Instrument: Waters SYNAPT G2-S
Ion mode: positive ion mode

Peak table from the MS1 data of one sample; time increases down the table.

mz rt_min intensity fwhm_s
921.736 12.93 6.6e2 13
848.768 12.93 6.3e2 28
485.303 12.93 6.2e2 8
813.634 12.93 5.9e2 10
523.471 12.93 5.7e2 26
733.543 12.93 5.7e2 11
799.677 12.93 5.5e2 11
795.723 12.93 5.4e2 7
770.567 12.93 5.3e2 8
829.658 12.93 5.2e2 7
393.298 12.93 5.0e2 11
633.507 12.93 4.8e2 15
762.573 12.93 4.8e2 11
766.693 12.93 4.7e2 13
667.455 12.93 4.6e2 10
442.300 12.93 4.5e2 23
734.544 12.93 4.5e2 8
701.531 12.93 4.4e2 11
621.453 12.93 4.4e2 15
217.105 12.93 3.9e2 48
865.670 12.93 3.9e2 7
745.590 12.93 3.9e2 9
855.671 12.93 3.8e2 5
811.584 12.93 3.8e2 27
870.743 12.93 3.7e2 17
867.686 12.93 3.6e2 13
662.500 12.93 3.6e2 23
484.253 12.93 3.6e2 79
863.638 12.93 3.6e2 16
628.553 12.93 3.5e2 14
1085.814 12.93 3.5e2 18
787.676 12.93 3.4e2 15
996.751 12.95 1.3e3 10
705.506 12.95 8.2e2 35
717.500 12.95 7.9e2 7
402.357 12.95 6.0e2 29
537.488 12.95 5.9e2 13
787.581 12.95 5.8e2 23
855.691 12.95 4.9e2 10
747.552 12.95 4.0e2 14
656.490 12.95 3.5e2 37
996.757 12.97 1.5e3 10
926.714 12.97 7.7e2 8
829.667 12.97 7.5e2 13
717.509 12.97 7.3e2 9
689.488 12.97 7.2e2 24
840.582 12.97 6.9e2 7
813.598 12.97 5.7e2 11
301.077 12.97 5.0e2 14
621.361 12.97 4.8e2 14
920.706 12.97 4.1e2 8
727.544 12.97 3.9e2 7
905.692 12.97 3.9e2 14
335.168 12.98 5.5e2 22
827.714 12.98 5.3e2 4
820.728 12.98 4.7e2 8
882.688 12.98 4.0e2 15
627.430 12.98 3.6e2 7
775.625 12.98 3.5e2 5
864.679 12.98 3.5e2 14
818.605 13.00 6.5e3 11
830.546 13.00 1.9e3 7
997.757 13.00 8.8e2 9
733.530 13.00 7.2e2 11
703.547 13.00 4.7e2 20
788.576 13.00 4.5e2 20
326.379 13.00 4.4e2 18
869.709 13.00 3.6e2 17
696.575 13.00 3.6e2 9
814.572 13.02 2.5e3 10
626.659 13.02 2.3e3 7
952.726 13.02 1.5e3 6
504.437 13.02 7.8e2 4
927.711 13.02 5.7e2 7
173.078 13.02 5.5e2 11
163.036 13.02 4.9e2 7
439.196 13.02 3.9e2 15
520.411 13.02 3.6e2 6
522.597 13.03 6.2e3 5
544.456 13.03 5.6e3 5
355.284 13.03 2.7e3 5
383.315 13.03 1.0e3 5
258.279 13.03 7.9e2 40
187.145 13.03 4.8e2 14
131.064 13.05 1.1e3 6
150.113 13.05 7.8e2 6
177.113 13.05 5.4e2 14
172.094 13.05 4.6e2 16
255.220 13.07 3.8e3 4
124.087 13.07 1.4e3 17
240.233 13.07 5.7e2 26
207.124 13.07 5.3e2 5
230.140 13.07 4.6e2 10
194.118 13.09 7.8e2 7
165.114 13.09 6.7e2 5
125.986 13.10 5.1e3 4
144.992 13.12 3.5e3 9
141.959 13.12 2.8e3 23
246.862 13.12 1.6e3 4
103.956 13.12 5.7e2 5
1100.599 13.15 8.1e3 6
1039.735 13.15 5.3e3 5
982.488 13.15 4.5e3 6
116.975 13.15 2.0e3 23
1097.841 13.17 8.5e3 6
1097.955 13.17 8.4e3 6
1036.901 13.17 8.3e3 7
1097.661 13.17 8.2e3 6
1169.200 13.17 8.2e3 6
1097.718 13.17 8.1e3 6
1166.389 13.17 8.1e3 6
1169.263 13.17 8.1e3 6
1101.308 13.17 7.8e3 6
935.908 13.17 7.7e3 6
1169.452 13.17 7.7e3 6
1166.140 13.17 7.5e3 6
1100.486 13.17 7.1e3 6
1100.541 13.17 7.1e3 9
1166.451 13.17 7.0e3 5
1097.542 13.17 6.6e3 8
1166.079 13.17 6.6e3 7
1040.569 13.17 6.6e3 7
1169.512 13.17 6.5e3 6
1036.623 13.17 6.3e3 5
1101.719 13.17 6.1e3 6
1039.678 13.17 6.1e3 7
1039.293 13.17 5.9e3 8
1100.835 13.17 5.8e3 9
933.206 13.17 5.7e3 6
1169.137 13.17 5.7e3 6
1100.369 13.17 5.7e3 7
1097.897 13.17 5.6e3 6
1100.423 13.17 5.5e3 6
1169.948 13.17 5.3e3 6
1039.793 13.17 5.0e3 5
1037.124 13.17 4.9e3 8
1181.899 13.17 4.9e3 6
1112.317 13.17 4.8e3 5
1037.013 13.17 4.7e3 7
1098.015 13.17 4.7e3 6
1166.013 13.17 4.7e3 6
1166.583 13.17 4.6e3 6
1097.483 13.17 4.6e3 6
1037.067 13.17 4.2e3 7
1165.942 13.17 4.2e3 5
1100.956 13.17 4.2e3 5
1169.887 13.17 4.1e3 6
1112.203 13.17 4.0e3 6
1181.648 13.17 3.9e3 5
1040.069 13.17 3.8e3 8
1181.713 13.17 3.8e3 5
1182.021 13.17 3.7e3 5
1170.702 13.17 3.7e3 6
1166.638 13.17 3.5e3 8
1112.435 13.17 3.5e3 6
1101.900 13.17 3.5e3 8
1169.573 13.17 3.2e3 6
1181.835 13.17 3.2e3 5
1166.699 13.17 3.0e3 6
1181.772 13.17 2.8e3 6
1169.819 13.17 2.8e3 7
1169.011 13.17 2.4e3 6
1039.846 13.17 2.2e3 5
1100.129 13.17 2.1e3 6
1181.958 13.17 2.1e3 5
1169.323 13.20 8.5e3 6
1101.129 13.20 7.7e3 5
984.903 13.20 7.3e3 6
985.645 13.20 6.5e3 6
1166.329 13.20 6.5e3 8
1169.388 13.20 6.3e3 6
985.539 13.20 6.1e3 6
984.799 13.20 5.9e3 7
982.172 13.20 5.5e3 6
982.434 13.20 5.0e3 5
984.852 13.20 4.3e3 6
113.964 13.20 4.2e3 27
985.118 13.20 3.8e3 6
982.538 13.20 3.7e3 5
1181.582 13.20 3.7e3 5
1168.952 13.20 2.8e3 5
1168.887 13.20 2.2e3 6
1169.760 13.20 2.2e3 5
1170.824 13.20 2.0e3 5
1036.569 13.23 6.7e3 7
1050.631 13.23 6.6e3 7
1102.075 13.25 8.0e3 8
1100.891 13.25 5.4e3 12
160.965 13.27 1.6e3 19
258.886 13.30 4.1e2 14
247.893 13.32 5.6e2 13
246.863 13.32 4.2e2 11
137.988 13.34 1.8e3 24
117.935 13.34 4.4e2 27
115.966 13.35 7.2e2 10
275.888 13.35 4.3e2 14
201.888 13.35 3.7e2 16
130.966 13.35 3.6e2 6
322.891 13.37 3.6e2 15
126.972 13.39 6.5e2 19
